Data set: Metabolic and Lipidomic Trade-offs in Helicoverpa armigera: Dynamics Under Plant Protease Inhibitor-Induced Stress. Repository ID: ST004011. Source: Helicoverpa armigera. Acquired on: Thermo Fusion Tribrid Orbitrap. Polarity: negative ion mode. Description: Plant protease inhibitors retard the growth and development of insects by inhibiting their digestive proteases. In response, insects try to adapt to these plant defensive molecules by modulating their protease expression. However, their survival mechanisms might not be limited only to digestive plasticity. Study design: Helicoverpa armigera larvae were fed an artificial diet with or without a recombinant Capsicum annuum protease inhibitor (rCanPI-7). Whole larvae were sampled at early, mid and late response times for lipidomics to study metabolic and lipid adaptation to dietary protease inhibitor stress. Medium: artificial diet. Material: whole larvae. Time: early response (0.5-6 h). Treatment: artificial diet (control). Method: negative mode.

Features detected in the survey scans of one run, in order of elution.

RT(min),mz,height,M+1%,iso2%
2.54,486.3030,1.2e4,-,-
2.54,594.2280,1.0e4,-,-
2.57,906.5617,5.9e4,51,13
2.57,552.2171,3.4e4,24,-
2.57,522.3079,1.3e4,-,-
2.57,522.3036,1.1e4,-,-
2.57,469.2504,9.7e3,-,-
2.60,464.2793,7.0e4,25,-
2.60,606.2368,6.2e4,35,-
2.60,623.3209,5.8e4,32,-
2.60,337.2057,3.3e4,17,-
2.60,284.2235,1.9e4,-,-
2.60,536.2985,1.9e4,-,-
2.60,408.2771,1.6e4,-,-
2.60,537.2516,1.6e4,-,-
2.60,381.3013,1.5e4,-,-
2.60,747.5000,1.1e4,-,-
2.60,491.2541,1.1e4,-,-
2.60,299.2507,9.8e3,-,-
2.60,635.4177,9.4e3,-,-
2.63,975.5482,9.0e4,-,-
2.63,483.2725,3.0e4,-,-
2.63,504.2728,2.4e4,-,-
2.63,974.5483,1.9e4,-,-
2.63,590.2719,1.4e4,-,-
2.63,485.2540,1.1e4,-,-
2.63,574.2445,9.4e3,-,-
2.66,1131.5879,5.6e4,55,22
2.66,543.2662,5.0e4,-,-
2.66,343.2853,4.7e4,27,-
2.66,1043.5348,3.8e4,53,19
2.66,585.3051,3.5e4,-,-
2.66,560.2438,3.3e4,-,-
2.66,417.2857,3.1e4,29,-
2.66,485.2615,3.1e4,-,-
2.66,665.2929,2.9e4,30,-
2.66,762.2768,2.6e4,48,-
2.66,857.5712,2.6e4,47,-
2.66,1021.5539,1.6e4,56,-
2.66,1199.5737,1.6e4,-,-
